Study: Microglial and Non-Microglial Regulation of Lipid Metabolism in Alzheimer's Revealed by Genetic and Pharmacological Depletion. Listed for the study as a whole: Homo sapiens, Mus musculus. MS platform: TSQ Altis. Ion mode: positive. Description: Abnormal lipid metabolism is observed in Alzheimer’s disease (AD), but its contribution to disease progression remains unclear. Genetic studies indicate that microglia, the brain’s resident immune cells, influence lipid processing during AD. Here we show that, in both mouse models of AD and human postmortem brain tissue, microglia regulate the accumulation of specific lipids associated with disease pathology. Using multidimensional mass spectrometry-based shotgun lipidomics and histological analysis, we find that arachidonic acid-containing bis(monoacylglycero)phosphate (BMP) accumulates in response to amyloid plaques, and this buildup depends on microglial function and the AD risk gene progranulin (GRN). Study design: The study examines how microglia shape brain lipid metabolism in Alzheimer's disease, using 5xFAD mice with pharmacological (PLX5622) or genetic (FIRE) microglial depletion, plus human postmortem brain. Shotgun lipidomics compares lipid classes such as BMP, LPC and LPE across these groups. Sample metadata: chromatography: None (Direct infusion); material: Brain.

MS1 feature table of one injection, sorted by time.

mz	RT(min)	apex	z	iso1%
988.0	6.06	1.8e5	-	-
856.9	6.06	1.6e5	-	-
667.8	6.07	2.4e5	-	-
963.9	6.07	2.4e5	-	-
965.5	6.07	2.4e5	-	-
958.0	6.07	2.2e5	-	-
986.1	6.07	2.2e5	-	-
951.8	6.07	1.8e5	-	-
916.4	6.09	2.7e5	-	-
821.0	6.09	2.7e5	-	-
980.5	6.09	2.6e5	-	-
907.8	6.09	2.6e5	-	-
622.5	6.09	2.5e5	-	-
893.5	6.09	2.5e5	-	-
974.6	6.09	2.3e5	-	-
727.3	6.10	2.7e5	-	-
634.5	6.10	2.5e5	-	-
668.7	6.10	1.8e5	-	-
660.7	6.11	2.7e5	-	-
860.0	6.11	2.3e5	-	-
999.0	6.11	1.9e5	-	-
929.2	6.11	1.3e5	-	-
887.8	6.13	2.7e5	-	-
988.5	6.13	2.3e5	-	-
750.9	6.13	2.2e5	-	-
925.0	6.13	2.0e5	-	-
902.3	6.14	2.7e5	-	-
873.4	6.14	2.5e5	-	-
924.5	6.14	2.3e5	-	-
982.9	6.14	2.1e5	-	-
987.3	6.14	2.1e5	-	-
955.9	6.14	1.9e5	-	-
863.0	6.14	1.6e5	-	-
857.3	6.15	2.8e5	-	-
702.8	6.15	2.5e5	-	-
984.4	6.15	2.4e5	-	-
906.9	6.17	1.9e5	-	-
879.5	6.18	2.7e5	-	-
943.6	6.18	2.6e5	-	-
829.9	6.18	2.4e5	-	-
665.9	6.18	2.3e5	-	-
995.6	6.18	1.7e5	-	-
889.0	6.19	2.8e5	-	-
886.8	6.19	2.7e5	-	-
927.4	6.19	2.6e5	-	-
954.7	6.19	2.6e5	-	-
673.7	6.19	2.6e5	-	-
865.9	6.19	2.5e5	-	-
920.1	6.19	2.2e5	-	-
964.8	6.19	2.1e5	-	-
960.1	6.19	2.0e5	-	-
917.2	6.19	1.9e5	-	-
926.1	6.21	2.2e5	-	-
883.5	6.22	2.6e5	1	83
837.7	6.22	2.4e5	-	-
603.6	6.22	2.3e5	-	-
719.1	6.23	2.6e5	-	-
871.0	6.23	2.5e5	-	-
914.1	6.23	2.4e5	-	-
633.6	6.23	2.3e5	-	-
917.6	6.23	2.2e5	-	-
642.9	6.25	2.7e5	-	-
894.7	6.25	2.6e5	-	-
728.3	6.25	2.6e5	-	-
989.6	6.25	2.5e5	-	-
912.1	6.25	2.5e5	-	-
997.4	6.25	2.4e5	-	-
718.1	6.25	2.3e5	-	-
909.7	6.25	2.3e5	-	-
939.4	6.25	2.2e5	-	-
995.1	6.25	1.7e5	-	-
621.7	6.26	2.6e5	-	-
890.0	6.26	2.5e5	-	-
970.7	6.26	2.2e5	-	-
705.7	6.27	2.7e5	-	-
643.8	6.27	2.6e5	-	-
991.6	6.27	2.2e5	1	88
972.6	6.27	2.0e5	-	-
876.3	6.29	2.7e5	-	-
644.7	6.29	2.6e5	-	-
825.8	6.30	2.6e5	-	-
973.6	6.30	2.3e5	-	-
934.9	6.30	2.3e5	-	-
918.9	6.30	2.2e5	-	-
998.9	6.30	1.8e5	-	-
974.0	6.31	2.7e5	-	-
978.2	6.31	2.3e5	-	-
968.9	6.31	2.3e5	-	-
856.0	6.31	2.2e5	-	-
918.2	6.31	2.2e5	-	-
985.3	6.31	2.1e5	-	-
990.3	6.31	2.1e5	-	-
992.3	6.33	2.3e5	-	-
891.8	6.33	2.1e5	-	-
900.1	6.33	1.7e5	-	-
706.6	6.34	2.7e5	-	-
933.1	6.34	2.5e5	-	-
900.9	6.34	2.3e5	-	-
949.2	6.34	2.2e5	-	-
685.7	6.35	2.6e5	-	-
846.0	6.35	2.5e5	-	-
715.9	6.35	2.4e5	-	-
957.2	6.35	2.1e5	-	-
727.0	6.37	2.7e5	-	-
934.4	6.37	2.5e5	-	-
943.0	6.37	2.3e5	-	-
998.5	6.37	2.1e5	-	-
955.7	6.37	2.0e5	-	-
964.1	6.37	1.7e5	-	-
706.3	6.38	2.7e5	-	-
686.9	6.38	2.4e5	-	-
926.8	6.39	2.7e5	-	-
986.5	6.39	2.7e5	-	-
952.8	6.39	2.3e5	-	-
924.0	6.39	2.2e5	-	-
975.8	6.39	2.0e5	-	-
956.8	6.39	2.0e5	-	-
689.0	6.41	2.7e5	-	-
845.1	6.41	2.4e5	-	-
707.6	6.41	2.4e5	-	-
971.4	6.41	2.4e5	-	-
992.7	6.41	1.7e5	-	-
720.9	6.42	2.7e5	-	-
868.1	6.42	2.4e5	-	-
657.8	6.42	2.0e5	-	-
967.3	6.43	2.6e5	-	-
859.1	6.43	2.2e5	-	-
959.2	6.43	2.2e5	-	-
960.3	6.43	2.1e5	-	-
988.2	6.43	2.1e5	-	-
965.9	6.43	2.0e5	-	-
885.8	6.43	2.0e5	-	-
917.8	6.43	1.7e5	-	-
895.3	6.45	2.7e5	-	-
717.7	6.45	2.6e5	-	-
920.4	6.45	2.5e5	-	-
928.9	6.45	2.5e5	-	-
899.1	6.45	2.3e5	-	-
972.4	6.45	2.0e5	-	-
997.0	6.45	1.9e5	-	-
907.0	6.46	2.7e5	-	-
967.8	6.46	2.7e5	-	-
893.0	6.46	2.2e5	-	-
925.7	6.46	2.1e5	-	-
919.0	6.47	2.4e5	-	-
749.0	6.49	2.7e5	-	-
897.8	6.49	2.4e5	-	-
993.1	6.49	2.4e5	1	83
933.9	6.49	2.1e5	-	-
990.7	6.49	2.1e5	-	-
833.9	6.49	2.0e5	-	-
950.1	6.50	2.7e5	-	-
880.0	6.50	2.5e5	-	-
938.0	6.50	2.2e5	-	-
884.2	6.50	2.0e5	-	-
907.4	6.51	2.6e5	-	-
865.7	6.51	2.4e5	-	-
955.4	6.51	1.9e5	-	-
933.3	6.53	2.4e5	-	-
944.1	6.53	2.1e5	-	-
676.0	6.53	2.1e5	-	-
982.0	6.53	2.1e5	-	-
622.4	6.54	2.6e5	-	-
990.3	6.54	2.5e5	-	-
928.4	6.54	2.4e5	-	-
885.0	6.55	2.6e5	-	-
895.7	6.55	2.4e5	-	-
857.9	6.55	2.3e5	-	-
973.7	6.55	2.2e5	-	-
963.0	6.55	2.2e5	-	-
863.0	6.57	2.4e5	-	-
970.2	6.57	2.1e5	-	-
960.7	6.57	1.7e5	-	-
882.0	6.58	2.7e5	-	-
873.3	6.58	2.2e5	-	-
965.5	6.58	2.2e5	-	-
976.2	6.58	1.9e5	-	-
984.8	6.58	1.9e5	-	-
898.7	6.59	2.7e5	-	-
939.6	6.59	2.4e5	-	-
943.5	6.59	2.4e5	-	-
913.0	6.59	2.2e5	-	-
626.9	6.59	2.2e5	-	-
691.7	6.59	2.0e5	-	-
890.1	6.61	2.5e5	-	-
914.5	6.61	2.3e5	-	-
892.8	6.61	1.8e5	-	-
719.0	6.62	2.6e5	-	-
984.5	6.62	2.4e5	-	-
949.0	6.62	2.0e5	-	-
622.7	6.63	2.7e5	-	-
872.7	6.63	2.6e5	-	-
978.3	6.63	2.3e5	-	-
941.1	6.63	2.2e5	-	-
961.2	6.63	2.0e5	-	-
704.0	6.63	1.9e5	-	-
958.0	6.63	1.9e5	-	-
643.7	6.65	2.8e5	-	-
963.5	6.65	2.5e5	-	-
955.4	6.65	1.9e5	-	-
